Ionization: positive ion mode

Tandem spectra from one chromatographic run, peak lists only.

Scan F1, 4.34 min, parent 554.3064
intense (50-100%):
184.0692	551.3239
moderate (10-50%):
97.0602	123.0817	143.0889	143.1026	153.0950	163.1122	173.0725	189.1162	379.2590	533.3076	535.3234	552.3444

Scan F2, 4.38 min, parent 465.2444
intense (50-100%):
465.2493
moderate (10-50%):
127.1085	131.0805	133.1039	137.0952	235.0930	235.1394	238.1370	246.1401	321.1721	349.2215	429.2237	462.7852	463.2736

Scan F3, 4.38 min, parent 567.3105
intense (50-100%):
565.3708
moderate (10-50%):
564.3587	565.2974	567.3175
faint (0-10%):
89.0580	137.0967	189.1228	199.1133	251.0802	275.1477	435.2267	547.3519	564.2939	564.3192

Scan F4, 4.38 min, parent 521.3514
intense (50-100%):
519.3196
moderate (10-50%):
125.0985	133.0830	139.0751	151.1135	153.0941	159.1033	277.1030	403.2028	427.7386	501.3199	503.3324	505.2925	518.3206

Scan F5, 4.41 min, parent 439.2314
intense (50-100%):
439.2278
moderate (10-50%):
294.1142	436.2721	437.2262	437.2469	437.2790
faint (0-10%):
147.1053	197.1173	202.1164	274.1169	274.1552	312.1266	393.2111	419.2264

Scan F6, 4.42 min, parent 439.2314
intense (50-100%):
439.2310
moderate (10-50%):
436.2762	437.2524	437.2798
faint (0-10%):
121.0659	123.0779	153.0878	155.1025	229.1359	267.1201	294.1159	402.1931	423.1255	423.2689

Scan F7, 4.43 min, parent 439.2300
intense (50-100%):
439.2296
moderate (10-50%):
217.1401	436.2698	437.2654	437.3058
faint (0-10%):
147.1292	151.1073	155.1078	243.1450	264.1571	283.1527	294.1081	389.2321	424.3423

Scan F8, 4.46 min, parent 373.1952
intense (50-100%):
373.1998
moderate (10-50%):
111.0796	125.0950	159.1109	183.1026	291.1667	331.9550	337.2053	371.1497
faint (0-10%):
229.9153	301.1725	318.1886	338.9999	349.0022

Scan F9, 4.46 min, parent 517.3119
intense (50-100%):
515.2998	517.3113
moderate (10-50%):
143.0940	165.0892	321.1677	359.1746	366.1437	381.2240	398.2135	457.2609	499.2717	500.2662	501.3135	503.3327

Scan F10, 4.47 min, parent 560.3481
intense (50-100%):
97.1007	125.0950	137.0612	175.0822	209.1137	253.0756	307.1998	351.1792	363.2150	447.2747	465.2848	487.3434	557.3051
moderate (10-50%):
191.1041

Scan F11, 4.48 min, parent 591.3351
intense (50-100%):
589.3074	589.3348	591.3422
moderate (10-50%):
133.0879	171.0998	184.0700	227.1261	231.1502	245.1348	307.1526	351.1795	419.2036	447.2581	571.3186

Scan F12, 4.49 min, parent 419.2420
intense (50-100%):
419.2387
moderate (10-50%):
227.1288	399.2374	417.2565
faint (0-10%):
83.0863	109.1002	155.1112	198.1223	229.1414	245.1442	267.1145	319.1462	381.1693	417.1837

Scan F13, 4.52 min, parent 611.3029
intense (50-100%):
611.3080
moderate (10-50%):
89.0604	125.0965	377.2236	407.2432	409.2182	608.3007	608.3527	609.3221	609.3994
faint (0-10%):
359.2287	425.1989	437.2017	579.3502

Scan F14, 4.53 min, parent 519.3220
intense (50-100%):
517.3147	519.3264
moderate (10-50%):
135.0794	143.1021	333.1650	517.2783
faint (0-10%):
93.0670	125.0495	151.1123	159.0948	217.1397	361.2350	437.3009	501.3283

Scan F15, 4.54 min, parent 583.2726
intense (50-100%):
580.3491
moderate (10-50%):
141.0909	143.1072	147.0807	151.1170	159.1139	173.1198	177.1162	260.1438	364.2166	395.1637	581.2977	581.3374	581.3927

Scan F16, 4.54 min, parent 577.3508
intense (50-100%):
575.3230
moderate (10-50%):
166.0857	259.1535	333.1753	361.2032	363.2160	375.2245	417.2292	435.1769	437.2519	463.2646	465.2781	521.3046	522.3123

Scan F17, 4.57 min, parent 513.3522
intense (50-100%):
513.3528
moderate (10-50%):
157.0971	479.3268	511.2853
faint (0-10%):
97.0652	133.0836	135.0815	135.1074	137.0965	173.1296	425.2879	432.2435	496.3505	499.9474

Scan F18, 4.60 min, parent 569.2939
intense (50-100%):
569.2917
moderate (10-50%):
566.3752	567.3116	567.3829
faint (0-10%):
143.1088	181.0875	227.1267	249.1169	265.1397	291.2043	395.2004	409.1916	535.3253	566.3026

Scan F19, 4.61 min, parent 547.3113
intense (50-100%):
227.1301	355.2117	359.2082	373.2219	387.2003	529.2973	545.3416
moderate (10-50%):
213.1106	231.1218	341.2005	369.2226	387.2329	511.2878	545.2671

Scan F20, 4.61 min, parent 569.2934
intense (50-100%):
569.2928
moderate (10-50%):
381.1894	566.3739	567.3136	567.3489
faint (0-10%):
94.0188	143.1057	153.0928	173.0945	211.0930	223.1408	247.1690	409.1896	409.2671

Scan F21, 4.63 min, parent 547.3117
intense (50-100%):
545.3462
moderate (10-50%):
171.1033	189.1122	217.1410	227.1247	245.1398	359.2048	369.2214	371.2365	373.2233	387.2053	401.2144	529.3050	530.3072

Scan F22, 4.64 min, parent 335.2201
intense (50-100%):
335.2210
moderate (10-50%):
319.2246	333.2079
faint (0-10%):
81.0681	145.1057	150.0692	172.0782	195.0838	197.1163	237.1366	269.1273	317.2104	333.1608	333.6873

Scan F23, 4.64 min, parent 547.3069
intense (50-100%):
545.3475
moderate (10-50%):
141.0905	171.1019	175.1148	227.1284	233.1164	245.1403	369.2320	387.2126	415.2346	429.2662	529.3099	530.3110	544.3348

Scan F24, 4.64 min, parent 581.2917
intense (50-100%):
579.3470	581.2932
moderate (10-50%):
437.2540	463.2668	521.3197	578.3353	578.3813	579.2770
faint (0-10%):
119.0835	179.1002	191.1491	209.0806	349.2080	578.2975

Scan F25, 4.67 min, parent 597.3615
intense (50-100%):
595.3443	597.3607
moderate (10-50%):
133.0900	133.0990	143.1077	594.3301	595.2769
faint (0-10%):
127.0745	263.0754	288.1398	301.0985	409.2185	512.3451	595.4220

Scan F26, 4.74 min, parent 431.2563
intense (50-100%):
431.2614
moderate (10-50%):
133.0644	134.0672	177.1311	289.1825	303.1584	429.2580	429.3038
faint (0-10%):
97.0676	196.1172	227.1245	265.1655	313.1960	361.2069

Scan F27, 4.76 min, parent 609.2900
intense (50-100%):
609.2892
moderate (10-50%):
95.0487	126.0995	133.0848	153.0939	171.1077	177.1123	324.2531	606.3575	606.3932	607.3738
faint (0-10%):
165.0938	209.0771	607.2687

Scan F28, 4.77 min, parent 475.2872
intense (50-100%):
475.2914
moderate (10-50%):
81.0698	184.0715	242.1469	303.2036	359.1905	473.2470	473.2831
faint (0-10%):
164.1556	251.0967	295.1771	394.7070	403.2856	472.3211

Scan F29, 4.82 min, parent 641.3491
intense (50-100%):
641.3492
moderate (10-50%):
89.0574	167.1075	191.1409	227.1284	400.1893	453.2371	465.2674	511.2211	623.4186	638.2883	638.3323	638.3743	639.3350

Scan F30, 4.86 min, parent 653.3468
intense (50-100%):
651.3874	653.3467
moderate (10-50%):
115.0767	133.0891	161.0954	163.1106	209.1182	219.1559	227.1222	325.1549	599.2625	649.4795	650.3483	651.2983

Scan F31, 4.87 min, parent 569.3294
intense (50-100%):
569.3265
moderate (10-50%):
567.3328
faint (0-10%):
109.0633	125.0956	133.0872	177.1082	184.0715	201.1032	247.1488	409.2226	410.2101	515.3033	566.3028	566.3735

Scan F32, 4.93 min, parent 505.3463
intense (50-100%):
503.2980	503.3469	505.3461
moderate (10-50%):
121.1013	170.0887	173.1341	262.1059	359.2502	451.3219	467.2860	469.3322	471.3459	487.2595	502.2992

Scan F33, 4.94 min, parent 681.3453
intense (50-100%):
681.3463
moderate (10-50%):
124.0841	173.1213	301.0895	679.3530	679.4588
faint (0-10%):
89.0613	133.0932	144.1040	152.0567	177.1154	195.1093	625.3998	678.4081

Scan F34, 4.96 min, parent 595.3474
intense (50-100%):
593.3253	595.3478
moderate (10-50%):
89.0611	211.0906	351.1995	409.2172	592.3223	592.4276
faint (0-10%):
125.0980	177.0879	335.2090	369.2250	434.2616	557.3271

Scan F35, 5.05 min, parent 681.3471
intense (50-100%):
681.3530
moderate (10-50%):
89.0604	679.4001	679.4631
faint (0-10%):
133.0889	184.0683	228.7943	397.2150	437.2291	493.2433	641.2925	677.4008	679.3350	679.3699

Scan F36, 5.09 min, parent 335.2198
intense (50-100%):
335.2178
faint (0-10%):
80.9512	109.1012	139.1115	173.1458	203.0991	223.1294	236.1260	237.1283	263.0851	271.2058	281.2408	288.2404	315.1546

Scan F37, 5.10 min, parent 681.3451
intense (50-100%):
681.3440
moderate (10-50%):
89.0585	679.3551	679.4581
faint (0-10%):
133.0832	171.0973	177.1141	184.0712	267.1240	493.2444	675.4304	678.4066	678.4587	679.3878

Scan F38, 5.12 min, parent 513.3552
intense (50-100%):
513.3563
moderate (10-50%):
511.3307
faint (0-10%):
81.0676	167.1214	177.1557	221.1483	233.0663	249.1419	363.1220	456.3344	480.3366	510.2845	511.2472	511.3803

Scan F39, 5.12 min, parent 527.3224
intense (50-100%):
227.1306	239.1593	369.1974	385.2272	413.2651	524.3081	524.3737	525.3155
moderate (10-50%):
174.1360	355.2097	473.3505	508.3264	524.2664	524.4194

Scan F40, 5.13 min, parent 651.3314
intense (50-100%):
651.3387
moderate (10-50%):
89.0571	133.0866	177.1130	261.1487	277.1541	409.2107	635.3455	648.3924	649.3611
faint (0-10%):
95.0845	146.0928	254.1464	335.2211

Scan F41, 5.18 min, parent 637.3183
intense (50-100%):
635.3846	637.3236
moderate (10-50%):
80.0526	81.0678	89.0587	117.0908	133.0851	177.1102	187.0827	227.1332	449.2248	599.3364	634.3622	635.3037

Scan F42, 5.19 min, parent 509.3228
intense (50-100%):
509.3235
moderate (10-50%):
95.0446	95.0859	143.1055	145.0973	149.0935	163.1082	291.1971	455.3580	477.3089	493.3063	507.1759	507.2802	507.3366

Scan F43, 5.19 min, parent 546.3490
intense (50-100%):
543.3353	544.3359
moderate (10-50%):
89.0593	133.1036	157.1174	163.0746	199.1287	251.0828	331.1133	345.2030	379.2132	387.2514	390.7001	495.3880

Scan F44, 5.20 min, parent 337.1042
intense (50-100%):
335.2219	337.1024
moderate (10-50%):
175.1476
faint (0-10%):
86.0614	86.0961	93.0670	115.0620	189.0808	227.1221	238.1398	240.1204	258.1501	290.1785	313.2153

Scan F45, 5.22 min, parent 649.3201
intense (50-100%):
649.3182
moderate (10-50%):
335.2239	646.3459	647.3284	647.3977
faint (0-10%):
138.1288	152.1129	205.1170	227.1287	249.1124	337.1042	441.2607	645.3896	647.7315

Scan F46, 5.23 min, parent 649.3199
intense (50-100%):
649.3221
moderate (10-50%):
647.3538	647.4185
faint (0-10%):
85.0629	97.0649	193.1212	221.1389	249.1008	387.2260	461.2155	475.2379	631.3859	646.4012	647.2862

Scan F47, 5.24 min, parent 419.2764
intense (50-100%):
419.2778
moderate (10-50%):
417.2494
faint (0-10%):
99.0284	115.0362	127.1094	173.0510	175.1115	208.1778	231.1891	241.1252	279.2387	401.2617	403.2538	417.3282

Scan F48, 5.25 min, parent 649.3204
intense (50-100%):
649.3189
moderate (10-50%):
101.0587	133.0836	173.1152	210.1154	249.1124	273.1866	277.1494	335.2283	351.1771	463.2250	646.6970	647.3799	647.4919

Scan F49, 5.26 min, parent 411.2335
intense (50-100%):
411.2372
moderate (10-50%):
85.0652	217.0732	247.1525	361.2769	364.2938	409.2371	409.3111
faint (0-10%):
141.0834	155.0586	202.1230	211.0916	217.1581	393.3284

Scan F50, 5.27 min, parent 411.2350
intense (50-100%):
411.2392
moderate (10-50%):
409.2222	409.2567
faint (0-10%):
85.0987	147.1123	148.1156	159.1074	171.1095	186.0710	205.1231	393.2414	393.2988	394.2624	409.3118

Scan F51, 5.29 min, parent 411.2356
intense (50-100%):
411.2343
moderate (10-50%):
137.0963	137.1327	294.1911	405.1575	409.2735
faint (0-10%):
119.0839	131.0810	133.0635	203.1394	255.2244	351.1394	391.3429	393.2223

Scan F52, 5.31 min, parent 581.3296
intense (50-100%):
579.3492	581.3320
moderate (10-50%):
393.2246	477.2574	578.3426	579.3066
faint (0-10%):
102.0740	133.0849	179.1053	274.1314	337.2005	395.7504	409.2230	578.7099

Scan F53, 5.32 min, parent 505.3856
intense (50-100%):
350.3170	505.3888
moderate (10-50%):
225.0977	351.3211	503.2912	503.3459
faint (0-10%):
105.0729	203.1450	209.1006	263.1605	333.1980	334.2100	471.3556	502.2693

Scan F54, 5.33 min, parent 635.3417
intense (50-100%):
635.3408
moderate (10-50%):
319.2186	633.3507	633.4037
faint (0-10%):
184.0736	249.1067	313.1389	314.1652	317.1866	318.3237	353.2258	447.2370	475.2288	632.3901

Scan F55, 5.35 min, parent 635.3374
intense (50-100%):
635.3437
moderate (10-50%):
227.1297	249.1056	447.2360	633.3722	633.4152
faint (0-10%):
125.0934	139.0102	177.1120	227.0648	325.1636	376.1997	632.3943	632.4120

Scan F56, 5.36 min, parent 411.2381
intense (50-100%):
411.2337
faint (0-10%):
81.0692	125.0960	131.0891	155.1063	167.1372	171.0339	183.1394	185.1330	263.0988	276.2347	357.2391	388.2989	395.2916

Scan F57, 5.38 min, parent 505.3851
intense (50-100%):
350.3141	505.3867
moderate (10-50%):
225.0983	351.3195	503.3344
faint (0-10%):
121.1026	141.0946	239.1055	301.1866	352.3226	453.3324	502.3307	503.2572	503.2943

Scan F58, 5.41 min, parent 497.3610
intense (50-100%):
497.3609
moderate (10-50%):
495.3139
faint (0-10%):
95.0840	111.0820	135.0758	137.1344	189.1270	201.1655	345.2042	384.1884	442.3453	463.3543	494.3235	495.2590

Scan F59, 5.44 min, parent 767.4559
intense (50-100%):
767.4537
moderate (10-50%):
765.3961
faint (0-10%):
115.0732	177.1082	195.1042	227.1275	351.2115	511.3356	579.3469	580.3611	763.4302	763.4701	764.4495	765.4460

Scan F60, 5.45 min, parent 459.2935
intense (50-100%):
459.2916
moderate (10-50%):
457.2883
faint (0-10%):
99.0443	107.0835	119.0845	141.0682	149.1360	159.1138	231.1756	253.1502	324.1957	407.3068	456.2525	456.2950

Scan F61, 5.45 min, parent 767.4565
intense (50-100%):
767.4609
moderate (10-50%):
765.4445
faint (0-10%):
191.1283	211.0969	353.2202	437.2132	457.2252	511.3457	579.3466	763.4850	763.5286	764.4175	764.4730	765.4036

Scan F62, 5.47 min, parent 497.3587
intense (50-100%):
497.3592
moderate (10-50%):
199.1725
faint (0-10%):
129.0524	193.0856	211.0726	245.1377	282.2784	350.3189	351.2071	411.2177	459.2724	494.4186	495.2689	495.3032

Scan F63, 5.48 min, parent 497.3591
intense (50-100%):
497.3598
faint (0-10%):
147.1135	150.1343	184.0703	199.1397	199.1712	282.2761	410.3315	444.3132	459.3323	481.2745	483.3108	495.2592	495.3127

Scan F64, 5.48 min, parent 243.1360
intense (50-100%):
243.1347
moderate (10-50%):
187.1062
faint (0-10%):
99.0424	109.1079	165.0177	167.1447	204.0744	208.1634	217.0210	223.1034	226.1041	240.1005

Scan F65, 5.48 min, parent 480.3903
intense (50-100%):
350.3151	480.3886
moderate (10-50%):
200.1023	351.3191	405.1740	478.4011
faint (0-10%):
133.0834	157.0998	181.1263	183.1034	199.1708	368.1866	368.3249	478.2976

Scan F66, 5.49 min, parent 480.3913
intense (50-100%):
350.3168	480.3911
moderate (10-50%):
200.1043	351.3184	478.4102
faint (0-10%):
99.0408	177.1153	281.2901	282.2758	282.3008	351.1275	387.1531	405.1691	478.2851

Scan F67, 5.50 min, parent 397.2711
intense (50-100%):
397.2708
moderate (10-50%):
116.0730	143.0879	251.1792	379.2763
faint (0-10%):
107.0865	149.0616	178.1335	192.8961	198.0535	239.1590	281.3000	351.2455	395.2995

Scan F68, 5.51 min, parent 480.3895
intense (50-100%):
350.3157	480.3925
moderate (10-50%):
200.1030	351.3206	478.4076
faint (0-10%):
121.0998	155.1087	177.1123	201.1081	243.1456	281.2960	282.2802	341.1706	410.1664

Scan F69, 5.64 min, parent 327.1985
intense (50-100%):
327.1956
moderate (10-50%):
84.0505	91.0478	95.0858	153.0695	167.0744	185.0277	229.1521
faint (0-10%):
92.0570	131.0825	245.1359	265.1607	287.2530	292.1977

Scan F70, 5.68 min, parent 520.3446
intense (50-100%):
184.0726
moderate (10-50%):
125.0979	143.0966	189.0469	189.1161	213.1602	227.1298	243.1558	517.3594	518.3323	518.3823
faint (0-10%):
133.0783	173.0941	266.1293

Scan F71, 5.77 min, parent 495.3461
intense (50-100%):
495.3433
faint (0-10%):
109.0995	133.0848	155.1048	188.1142	255.9760	282.2806	309.2421	365.1439	365.1573	383.1545	401.1670	475.2661	493.3344

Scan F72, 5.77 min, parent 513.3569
intense (50-100%):
511.3401	513.3562
moderate (10-50%):
139.1087	510.3121
faint (0-10%):
113.0668	133.0875	171.1022	179.1108	337.2721	411.2520	413.2741	461.3116	480.2668	498.3518

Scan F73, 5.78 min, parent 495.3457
intense (50-100%):
495.3443
faint (0-10%):
123.0409	155.0983	236.1302	253.1674	282.2895	308.2277	342.1841	358.1931	365.1467	401.1719	420.1897	477.3016	493.2762

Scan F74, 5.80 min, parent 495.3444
intense (50-100%):
495.3398
moderate (10-50%):
282.2807	343.3340	493.2950
faint (0-10%):
80.0602	149.0538	165.0895	262.2029	283.2750	379.1735	383.1644	461.2140	492.3130	493.2457

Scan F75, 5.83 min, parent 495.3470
intense (50-100%):
495.3481
faint (0-10%):
83.0836	96.0772	109.0635	111.1136	121.1023	179.1138	184.0738	213.1210	215.1168	282.2771	463.9432	493.2772	493.3839

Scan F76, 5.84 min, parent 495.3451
intense (50-100%):
495.3436
faint (0-10%):
113.0685	131.0817	135.0785	147.1131	211.1340	282.2762	343.3379	350.1981	365.1479	477.3012	492.3293	493.2183	493.3281

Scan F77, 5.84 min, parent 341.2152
intense (50-100%):
282.2789
moderate (10-50%):
283.2808	326.3023	339.3019	341.2171
faint (0-10%):
81.0707	105.0678	129.0661	157.0966	265.2504	281.2242	297.2021	322.2351	327.3028

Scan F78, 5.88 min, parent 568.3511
intense (50-100%):
568.3503
moderate (10-50%):
307.2620	565.2947
faint (0-10%):
89.0583	133.0897	177.1150	221.1396	308.2659	523.4056	548.3604	565.3442	565.8431	566.2932	566.3508

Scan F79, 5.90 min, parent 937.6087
intense (50-100%):
937.6075
faint (0-10%):
89.0584	307.2643	308.2650	325.3235	376.2045	639.3452	711.3785	781.4336	823.5084	933.6481	934.6713	935.5649	935.6158

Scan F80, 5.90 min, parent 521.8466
intense (50-100%):
184.0729	307.2622	520.3412
moderate (10-50%):
104.1042	177.1115	308.2660	326.3070	519.3243
faint (0-10%):
124.9972	133.1039	151.1100	221.1408	258.1123	507.3713

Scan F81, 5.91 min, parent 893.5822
intense (50-100%):
893.5811
faint (0-10%):
81.0693	307.2629	308.2669	325.3204	595.3352	779.4773	780.4886	889.5376	889.6331	890.5488	890.6403	891.5033	891.6091

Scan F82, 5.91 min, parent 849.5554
intense (50-100%):
849.5555
faint (0-10%):
133.0847	184.0724	307.2648	308.2702	325.3175	326.3253	666.9099	735.4499	845.5082	845.6033	846.6120	847.5421	847.6030

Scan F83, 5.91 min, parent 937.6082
intense (50-100%):
937.6080
faint (0-10%):
177.1167	307.2629	308.2725	325.3189	326.3251	496.3501	823.4965	916.6546	933.5784	933.6514	934.6500	935.4910	935.5912

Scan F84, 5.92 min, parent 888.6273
intense (50-100%):
307.2656	888.6251
moderate (10-50%):
133.0864	308.2661	325.3284
faint (0-10%):
89.0576	149.1330	243.2265	325.2900	710.9329	779.4694	809.5756	853.5930	886.5403

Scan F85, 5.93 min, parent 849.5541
intense (50-100%):
849.5557
faint (0-10%):
89.0597	307.2592	308.2637	325.3213	326.3220	666.4198	735.4484	845.5239	845.6131	846.5348	846.6091	847.5574	847.5923

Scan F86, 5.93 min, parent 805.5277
intense (50-100%):
805.5291
faint (0-10%):
123.0802	184.0723	307.2665	308.2701	325.3242	507.2843	607.3276	691.4310	801.4741	801.5419	802.4953	802.5729	803.4621

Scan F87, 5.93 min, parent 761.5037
intense (50-100%):
761.5034
faint (0-10%):
89.0540	184.0717	307.2591	325.3217	326.3243	463.2542	535.2734	647.4070	648.4051	722.5153	758.4719	758.5871	759.4316

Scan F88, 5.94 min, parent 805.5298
intense (50-100%):
805.5296
moderate (10-50%):
325.3220
faint (0-10%):
177.1121	184.0753	233.0687	307.2602	319.1892	326.3243	507.2678	622.3951	691.4214	801.4681	803.4216	803.4874

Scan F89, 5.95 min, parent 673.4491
intense (50-100%):
673.4469
moderate (10-50%):
671.4122
faint (0-10%):
89.0582	166.0983	200.1275	206.1456	254.1412	271.1888	295.1991	337.1924	581.3406	583.2814	666.4132	670.4441

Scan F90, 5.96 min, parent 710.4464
intense (50-100%):
710.4434
moderate (10-50%):
133.0870	177.1120	307.2596	707.4166	707.9652	708.4670
faint (0-10%):
89.0617	169.1244	171.1001	232.1320	265.1659	677.4274	699.9390

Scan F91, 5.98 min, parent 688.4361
intense (50-100%):
688.4304
moderate (10-50%):
133.0857	685.9556	686.4507
faint (0-10%):
89.0578	137.1309	155.0986	177.1178	221.1362	265.1619	301.2705	325.3199	677.4373	685.4391
